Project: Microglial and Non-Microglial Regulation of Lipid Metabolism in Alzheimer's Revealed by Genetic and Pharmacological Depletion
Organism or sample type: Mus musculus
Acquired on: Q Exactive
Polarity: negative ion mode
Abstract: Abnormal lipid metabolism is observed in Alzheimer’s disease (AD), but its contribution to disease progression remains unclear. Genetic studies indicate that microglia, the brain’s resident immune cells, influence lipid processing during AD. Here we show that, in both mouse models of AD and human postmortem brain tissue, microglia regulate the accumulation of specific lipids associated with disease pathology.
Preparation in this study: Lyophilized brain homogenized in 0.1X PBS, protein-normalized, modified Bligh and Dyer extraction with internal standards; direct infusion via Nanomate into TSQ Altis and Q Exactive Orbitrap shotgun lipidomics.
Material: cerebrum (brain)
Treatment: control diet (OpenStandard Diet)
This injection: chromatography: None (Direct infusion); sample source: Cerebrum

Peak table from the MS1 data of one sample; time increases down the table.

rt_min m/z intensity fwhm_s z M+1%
0.30 882.526 6.6e4 2 - -
0.30 878.600 6.6e4 2 1 55
0.30 832.547 6.5e4 2 1 63
0.30 816.573 6.4e4 2 1 40
0.30 804.515 5.9e4 2 - -
0.30 761.491 5.9e4 3 2 99
0.30 865.499 5.7e4 2 1 43
0.30 603.321 5.5e4 2 1 17
0.30 735.476 5.5e4 3 2 101
0.30 820.511 5.5e4 2 - -
0.30 559.951 5.4e4 2 - -
0.30 857.465 5.4e4 2 - -
0.30 708.435 5.3e4 2 1 45
0.30 784.547 5.3e4 2 1 43
0.30 808.547 5.2e4 2 - -
0.30 726.499 5.2e4 3 2 70
0.30 723.494 4.8e4 2 1 34
0.30 863.562 4.6e4 2 1 38
0.30 760.484 4.5e4 3 2 78
0.30 827.455 4.4e4 2 - -
0.30 592.947 4.4e4 5 - -
0.30 878.494 4.1e4 2 - -
0.30 739.505 4.1e4 3 2 52
0.30 766.536 4.0e4 2 1 56
0.30 688.390 3.8e4 2 1 32
0.30 747.476 3.8e4 3 2 96
0.30 786.849 3.7e4 4 - -
0.30 609.948 3.7e4 3 - -
0.30 862.606 3.5e4 2 1 62
0.30 909.546 3.5e4 2 - -
0.30 642.943 3.5e4 5 - -
0.30 786.563 3.4e4 2 - -
0.30 713.492 3.3e4 2 2 85
0.30 791.538 3.3e4 2 - -
0.30 920.844 3.2e4 3 1 25
0.30 797.531 3.1e4 2 - -
0.30 772.484 3.0e4 2 2 85
0.30 820.850 3.0e4 2 - -
0.30 881.515 2.9e4 3 - -
0.30 792.934 2.9e4 2 - -
0.30 887.476 2.8e4 2 1 58
0.30 723.476 2.8e4 4 2 121
0.30 953.837 2.7e4 2 - -
0.30 712.483 2.6e4 3 - -
0.30 892.615 2.6e4 2 1 48
0.30 741.382 2.5e4 2 1 33
0.30 808.512 2.5e4 2 - -
0.30 703.299 2.5e4 2 1 46
0.30 802.558 2.5e4 2 1 74
0.30 659.945 2.5e4 2 - -
0.30 860.590 2.5e4 2 1 64
0.30 806.495 2.4e4 2 - -
0.30 692.940 2.4e4 4 - -
0.30 663.422 2.3e4 2 1 52
0.30 709.941 2.3e4 2 - -
0.30 699.494 2.3e4 2 1 51
0.30 800.542 2.3e4 2 - -
0.30 886.604 2.2e4 3 - -
0.30 625.942 2.2e4 2 - -
0.30 675.939 2.2e4 5 - -
0.30 844.604 2.2e4 2 - -
0.30 746.511 2.2e4 2 - -
0.30 742.937 2.1e4 2 - -
0.30 852.573 2.1e4 2 - -
0.30 758.531 2.1e4 2 1 58
0.30 875.926 2.1e4 2 - -
0.30 650.401 2.0e4 2 1 32
0.30 821.543 2.0e4 2 - -
0.30 721.500 2.0e4 2 1 41
0.30 992.921 2.0e4 2 - -
0.30 774.541 1.9e4 2 - -
0.30 734.970 1.9e4 2 - -
0.30 710.970 1.9e4 2 2 116
0.30 774.527 1.9e4 2 - -
0.30 567.948 1.8e4 4 - -
0.30 958.919 1.8e4 2 - -
0.30 725.936 1.8e4 2 - -
0.30 775.933 1.8e4 2 - -
0.30 750.541 1.8e4 2 - -
0.30 560.453 1.7e4 2 - -
0.30 807.547 1.7e4 3 - -
0.30 908.921 1.6e4 2 - -
0.30 842.587 1.6e4 2 3 118
0.30 806.527 1.6e4 2 - -
0.30 831.535 1.5e4 2 - -
0.30 685.515 1.5e4 2 - -
0.30 584.949 1.5e4 4 - -
0.30 626.949 1.5e4 2 - -
0.30 837.579 1.4e4 2 - -
0.30 876.620 1.4e4 2 1 88
0.30 722.970 1.3e4 2 - -
0.30 732.479 1.3e4 2 - -
0.30 790.936 1.3e4 5 - -
0.30 771.978 1.3e4 2 - -
0.30 812.577 1.3e4 2 - -
0.30 861.547 1.3e4 2 - -
0.30 794.545 1.3e4 2 - -
0.30 567.534 1.2e4 2 - -
0.30 709.369 1.2e4 2 - -
0.30 647.463 1.2e4 5 - -
0.30 782.495 1.2e4 2 - -
0.30 876.585 1.2e4 2 1 62
0.30 917.485 1.2e4 2 - -
0.30 782.432 1.1e4 2 - -
0.30 643.382 1.1e4 2 - -
0.30 973.548 1.1e4 2 - -
0.30 772.395 1.1e4 2 - -
0.30 585.486 1.1e4 2 - -
0.30 874.605 1.1e4 2 - -
0.30 565.437 1.1e4 2 - -
0.30 660.386 1.0e4 2 - -
0.30 719.466 1.0e4 2 - -
0.30 667.942 1.0e4 2 - -
0.30 618.329 1.0e4 2 - -
0.30 728.557 1.0e4 3 - -
0.30 781.531 9.9e3 2 - -
0.30 817.932 9.9e3 2 - -
0.30 580.962 9.7e3 3 - -
0.30 746.970 9.6e3 2 - -
0.30 781.516 9.3e3 5 - -
0.30 767.936 9.2e3 6 - -
0.30 818.531 9.2e3 2 - -
0.30 758.495 9.2e3 2 - -
0.30 553.255 8.9e3 2 - -
0.30 822.929 8.8e3 2 - -
0.30 942.923 8.8e3 2 - -
0.30 699.476 8.7e3 2 - -
0.30 796.484 8.6e3 3 - -
0.30 586.349 8.3e3 2 - -
0.30 758.468 8.3e3 2 2 116
0.30 826.432 8.2e3 6 - -
0.30 624.951 8.1e3 3 - -
0.30 583.471 8.0e3 2 - -
0.30 696.466 7.9e3 2 - -
0.30 860.541 7.5e3 2 - -
0.30 797.487 7.5e3 3 - -
0.30 559.471 7.3e3 2 - -
0.30 880.507 7.2e3 2 - -
0.30 722.339 6.9e3 3 - -
0.30 734.939 6.7e3 3 - -
0.30 990.922 6.5e3 2 - -
0.30 797.514 6.4e3 3 - -
0.30 572.429 5.8e3 3 - -
0.30 666.441 5.4e3 5 - -
0.30 615.375 4.8e3 5 - -
0.36 615.138 9.1e2 9 - -
0.36 615.128 9.0e2 10 - -
0.40 615.403 1.4e2 5 - -
0.41 615.348 1.8e2 7 - -
0.46 615.096 1.2e3 4 - -
0.50 621.355 6.3e4 2 - -
0.50 573.160 4.4e4 2 - -
0.50 683.186 4.4e4 2 - -
0.50 647.247 3.8e4 2 - -
0.50 631.276 3.5e4 2 - -
0.50 556.041 3.4e4 2 - -
0.50 631.420 3.2e4 2 - -
0.50 607.152 2.7e4 2 - -
0.50 741.245 2.4e4 2 - -
0.50 595.177 2.4e4 2 - -
0.50 558.037 2.4e4 2 - -
0.50 717.293 1.8e4 2 - -
0.51 599.215 6.9e4 2 1 25
0.51 729.315 6.1e4 2 1 35
0.51 671.309 5.9e4 2 1 30
0.51 683.308 5.3e4 2 1 38
0.51 811.289 5.1e4 2 1 37
0.51 555.207 4.9e4 2 - -
0.51 553.210 4.9e4 3 - -
0.51 642.150 4.9e4 2 - -
0.51 571.163 4.5e4 2 - -
0.51 613.230 4.3e4 2 - -
0.51 637.312 4.3e4 2 - -
0.51 609.149 4.1e4 2 - -
0.51 739.249 3.9e4 2 - -
0.51 943.385 3.9e4 2 - -
0.51 743.330 3.8e4 2 - -
0.51 745.328 3.4e4 2 - -
0.51 827.330 3.3e4 2 - -
0.51 809.320 3.2e4 2 - -
0.51 557.251 3.2e4 2 - -
0.51 615.227 3.0e4 2 - -
0.51 587.217 3.0e4 2 - -
0.51 640.152 3.0e4 2 - -
0.51 644.146 2.9e4 2 - -
0.51 611.094 2.8e4 4 - -
0.51 703.272 2.8e4 2 - -
0.51 829.327 2.7e4 2 - -
0.51 651.328 2.7e4 2 - -
0.51 645.249 2.6e4 2 - -
0.51 685.183 2.6e4 2 - -
0.51 811.316 2.5e4 3 - -
0.51 681.189 2.5e4 2 - -
0.51 607.310 2.4e4 3 - -
0.51 605.227 2.4e4 3 - -
0.51 945.381 2.3e4 2 - -
0.51 701.275 2.3e4 2 - -
0.51 578.069 2.2e4 2 - -
0.51 562.074 2.2e4 2 - -
0.51 651.386 2.2e4 8 1 38
0.51 647.209 2.1e4 2 - -
0.51 941.388 2.1e4 3 - -
0.51 607.360 2.1e4 9 - -
0.51 851.382 2.1e4 2 - -
0.51 557.204 2.0e4 2 - -
0.51 737.252 2.0e4 2 - -
0.51 563.334 1.9e4 5 - -
0.51 725.275 1.9e4 2 - -
0.51 613.409 1.9e4 5 - -
0.51 687.303 1.8e4 2 - -
0.51 590.950 1.8e4 12 - -
0.51 849.385 1.8e4 2 - -
0.51 640.947 1.8e4 4 - -
0.51 691.259 1.8e4 2 - -
0.51 695.262 1.7e4 2 - -
0.51 634.225 1.7e4 3 - -
0.51 615.246 1.7e4 3 - -
0.51 574.955 1.6e4 6 - -
0.51 576.072 1.6e4 2 - -
0.51 632.228 1.6e4 3 - -
0.51 607.225 1.6e4 3 - -
0.51 619.337 1.5e4 3 - -
0.51 700.537 1.5e4 12 - -
0.51 645.212 1.5e4 2 - -
0.51 554.071 1.5e4 3 - -
0.51 569.251 1.5e4 2 - -
0.51 765.308 1.5e4 3 - -
0.51 593.304 1.4e4 2 - -
0.51 817.279 1.4e4 3 - -
0.51 791.353 1.4e4 2 - -
0.51 570.217 1.4e4 2 - -
0.51 615.378 1.2e4 2 - -
0.51 633.280 1.1e4 3 - -
0.51 695.412 1.1e4 5 - -
0.51 656.943 7.2e3 4 - -
0.52 674.948 1.0e4 4 - -
0.54 600.944 1.3e4 3 - -
0.54 762.444 9.5e3 3 - -
0.55 738.502 2.5e4 4 - -
0.55 970.937 1.1e4 2 - -
0.55 567.271 1.1e4 4 - -
0.55 859.931 1.0e4 3 - -
0.56 943.801 1.2e4 5 - -
0.56 805.577 1.2e4 4 - -
0.57 812.540 6.2e4 2 - -
0.57 666.442 1.8e4 3 - -
0.57 587.318 1.7e4 11 - -
0.57 743.439 1.7e4 4 - -
0.57 825.452 1.6e4 3 - -
0.57 892.644 1.2e4 4 - -
0.57 717.524 1.2e4 5 - -
0.57 723.514 1.1e4 4 - -
0.58 575.315 1.6e4 9 - -
0.58 718.401 1.4e4 5 - -
0.58 591.461 1.1e4 6 - -
0.59 678.463 3.5e4 5 - -
0.59 678.400 2.9e4 5 - -
0.59 684.942 2.3e4 3 - -
0.59 739.169 1.8e4 6 - -
0.59 759.464 1.8e4 5 - -
0.59 783.435 1.8e4 4 - -
0.59 860.543 1.6e4 6 - -
0.59 554.282 1.5e4 4 - -
0.59 909.927 1.1e4 4 - -
0.59 815.419 1.1e4 4 - -
0.61 834.560 3.5e4 5 - -
0.61 976.782 2.1e4 10 - -
0.61 957.786 1.6e4 5 - -
0.62 821.854 1.4e4 7 - -
0.64 709.941 5.5e4 3 - -
0.64 721.335 5.1e4 9 - -
0.64 690.386 4.1e4 3 - -
0.64 719.467 4.1e4 8 - -
0.64 646.360 4.0e4 10 - -
0.64 913.527 3.1e4 5 - -
0.64 623.465 3.1e4 4 - -
0.64 975.919 3.0e4 7 - -
0.64 585.486 2.9e4 9 - -
0.64 605.317 2.9e4 7 - -
0.64 747.495 2.8e4 5 - -
0.64 795.442 2.8e4 9 - -
0.64 835.487 2.8e4 5 - -
0.64 617.945 2.7e4 4 - -
0.64 722.970 2.6e4 3 - -
0.64 679.358 2.5e4 9 - -
0.64 639.460 2.5e4 14 - -
0.64 727.545 2.5e4 10 - -
0.64 703.516 2.4e4 8 - -
0.64 739.379 2.3e4 2 - -
0.64 754.572 2.1e4 7 - -
0.64 837.579 2.1e4 4 - -
0.64 816.530 2.0e4 14 - -
0.64 557.334 2.0e4 9 - -
0.64 900.923 2.0e4 5 - -
0.64 623.295 2.0e4 8 - -
0.64 560.474 1.9e4 4 - -
0.64 644.473 1.8e4 10 - -
0.64 571.348 1.7e4 5 - -
0.64 876.428 1.7e4 9 - -
0.64 799.538 1.7e4 7 - -
0.64 758.932 1.6e4 3 - -
0.64 829.461 1.6e4 9 - -
0.64 968.941 1.6e4 8 - -
0.64 575.466 1.5e4 9 - -
0.64 579.159 1.5e4 8 - -
0.64 610.539 1.5e4 5 - -
0.64 987.579 1.4e4 4 - -
0.64 866.588 1.3e4 7 - -
0.64 742.937 7.1e4 3 - -
0.64 748.479 7.0e4 6 - -
0.64 732.479 6.8e4 8 - -
0.64 806.543 6.2e4 6 - -
0.64 728.009 5.9e4 5 - -
0.64 709.368 5.9e4 10 - -
0.64 692.940 5.7e4 6 - -
0.64 576.952 5.6e4 3 - -
0.64 727.001 5.4e4 3 - -
0.64 659.945 5.0e4 7 - -
0.64 809.515 5.0e4 7 - -
0.64 725.936 4.8e4 4 - -
0.64 846.525 4.6e4 6 - -
0.64 972.831 4.5e4 4 - -
0.64 763.000 4.1e4 3 - -
0.64 567.948 4.0e4 4 - -
0.64 782.495 4.0e4 4 - -
0.64 742.385 4.0e4 3 - -
0.64 826.548 3.8e4 6 - -
0.64 618.329 3.8e4 4 - -
0.64 780.528 3.5e4 7 - -
0.64 710.467 3.4e4 6 - -
0.64 803.561 3.4e4 4 - -
0.64 703.403 3.3e4 3 - -
0.64 722.510 2.9e4 13 - -
0.64 607.471 2.6e4 5 - -
0.64 796.484 2.5e4 5 - -
0.64 749.529 2.3e4 9 - -
0.64 645.448 2.2e4 7 - -
0.64 732.433 2.2e4 9 - -
0.64 624.951 2.2e4 4 - -
0.64 605.455 2.1e4 13 - -
0.64 936.935 1.9e4 12 - -
0.64 569.130 1.9e4 3 - -
0.64 752.007 1.8e4 5 - -
0.64 655.455 1.6e4 9 - -
0.64 724.945 1.6e4 7 - -
0.64 568.537 1.5e4 5 - -
0.64 776.435 1.5e4 3 2 108
0.65 593.448 3.2e4 4 - -
0.65 921.847 2.4e4 8 - -
0.65 870.944 1.9e4 10 - -
0.65 760.439 1.8e4 6 - -
0.65 686.855 1.7e4 14 - -
0.65 606.377 1.6e4 5 - -
0.65 617.330 1.4e4 6 - -
0.65 637.445 1.4e4 7 - -
0.66 941.802 5.5e4 9 1 58
0.66 814.594 2.8e4 5 - -
0.66 889.481 1.6e4 12 - -
0.67 659.548 4.4e4 4 - -
0.67 713.492 3.8e4 6 - -
0.67 892.615 3.4e4 7 - -
0.67 876.585 2.8e4 8 - -
0.67 861.231 2.2e4 13 - -
0.67 720.516 2.1e4 11 - -
0.67 746.468 2.1e4 4 - -
0.67 623.526 1.8e4 9 - -
0.67 601.514 1.7e4 9 - -
0.67 815.418 1.5e4 3 - -
0.67 602.507 1.4e4 5 - -
0.67 602.426 1.4e4 11 - -
0.68 769.500 8.0e4 5 - -
0.68 775.933 6.8e4 2 - -
0.68 713.993 6.2e4 6 - -
0.68 763.508 5.9e4 8 - -
0.68 772.985 5.9e4 5 2 151
0.68 630.376 5.6e4 10 - -
0.68 822.525 4.5e4 3 - -
0.68 807.533 4.4e4 2 - -
0.68 643.382 4.2e4 2 - -
0.68 764.522 4.2e4 5 - -
0.68 774.497 4.1e4 5 - -
0.68 712.483 4.0e4 2 - -
0.68 944.541 3.4e4 10 - -
0.68 704.302 3.4e4 5 - -
0.68 591.476 3.4e4 6 - -
0.68 775.530 3.3e4 2 - -
0.68 759.477 3.3e4 4 - -
0.68 734.469 3.3e4 7 - -
0.68 716.521 3.3e4 8 - -
0.68 598.358 3.2e4 9 - -
0.68 976.421 2.8e4 6 - -
0.68 785.992 2.7e4 11 - -
0.68 847.529 2.6e4 8 - -
0.68 564.341 2.5e4 5 - -
0.68 586.322 2.4e4 7 - -
0.68 777.562 2.4e4 8 - -
0.68 819.515 2.3e4 7 - -
0.68 860.524 2.2e4 5 - -
0.68 793.499 2.2e4 2 - -
0.68 621.450 2.1e4 11 - -
